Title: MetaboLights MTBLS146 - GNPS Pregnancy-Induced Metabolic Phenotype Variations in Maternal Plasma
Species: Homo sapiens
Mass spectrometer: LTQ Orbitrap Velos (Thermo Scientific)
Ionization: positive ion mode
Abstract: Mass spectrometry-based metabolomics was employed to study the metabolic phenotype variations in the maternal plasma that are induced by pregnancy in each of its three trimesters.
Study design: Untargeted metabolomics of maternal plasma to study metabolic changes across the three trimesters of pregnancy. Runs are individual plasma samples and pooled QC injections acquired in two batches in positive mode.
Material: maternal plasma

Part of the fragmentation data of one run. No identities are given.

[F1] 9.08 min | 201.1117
Strong (over 25%): [183.082 / 129.070 / 111.075]
Weak (up to 25%): [169.051 / 155.069 / 147.094 / 173.098 / 171.054 / 157.155 / 165.149]

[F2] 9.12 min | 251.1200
Strong (over 25%): [222.997]
Weak (up to 25%): [219.005 / 233.152 / 205.016 / 207.036 / 191.050 / 209.069 / 237.055 / 174.992 / 195.093]

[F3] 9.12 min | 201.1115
Strong (over 25%): [183.079 / 129.057]
Weak (up to 25%): [111.085 / 169.019 / 147.026 / 155.051 / 173.112 / 171.093 / 157.119 / 101.118 / 165.148]

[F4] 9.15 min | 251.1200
Strong (over 25%): [222.994]
Weak (up to 25%): [219.055 / 233.126 / 205.075 / 207.039 / 208.997 / 190.935 / 236.995 / 193.157 / 220.873 / 215.116 / 175.101]

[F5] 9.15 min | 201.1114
Strong (over 25%): [183.079 / 129.089]
Weak (up to 25%): [111.055 / 169.002 / 147.052 / 155.064 / 173.106 / 170.981 / 101.091 / 157.077 / 153.105 / 159.074]

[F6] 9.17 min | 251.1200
Strong (over 25%): [222.991]
Weak (up to 25%): [219.025 / 233.127 / 205.078 / 207.025 / 191.030 / 208.995 / 206.207 / 215.261 / 237.116 / 175.182]

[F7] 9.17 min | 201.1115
Strong (over 25%): [183.108 / 129.073 / 111.083]
Weak (up to 25%): [169.054 / 147.101 / 155.150 / 173.127 / 170.981 / 101.109 / 157.020 / 165.031 / 186.057]

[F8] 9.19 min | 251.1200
Strong (over 25%): [223.016]
Weak (up to 25%): [218.991 / 233.128 / 204.990 / 207.116 / 191.019 / 209.015 / 237.029 / 215.127]

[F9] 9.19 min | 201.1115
Strong (over 25%): [183.076 / 129.082]
Weak (up to 25%): [111.099 / 169.054 / 155.051 / 147.119 / 171.026 / 173.059 / 157.044 / 101.065 / 165.128 / 145.184]

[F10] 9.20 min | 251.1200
Strong (over 25%): [223.000]
Weak (up to 25%): [218.996 / 233.078 / 205.049 / 207.039 / 208.922 / 191.085 / 237.056]

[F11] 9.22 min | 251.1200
Strong (over 25%): [222.995]
Weak (up to 25%): [218.979 / 233.081 / 205.001 / 191.068 / 206.980 / 208.986 / 237.101]

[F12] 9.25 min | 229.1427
Strong (over 25%): [211.142 / 147.111 / 129.102]
Weak (up to 25%): [197.026 / 193.142 / 201.128 / 111.075 / 83.118 / 141.169 / 183.015 / 199.055]
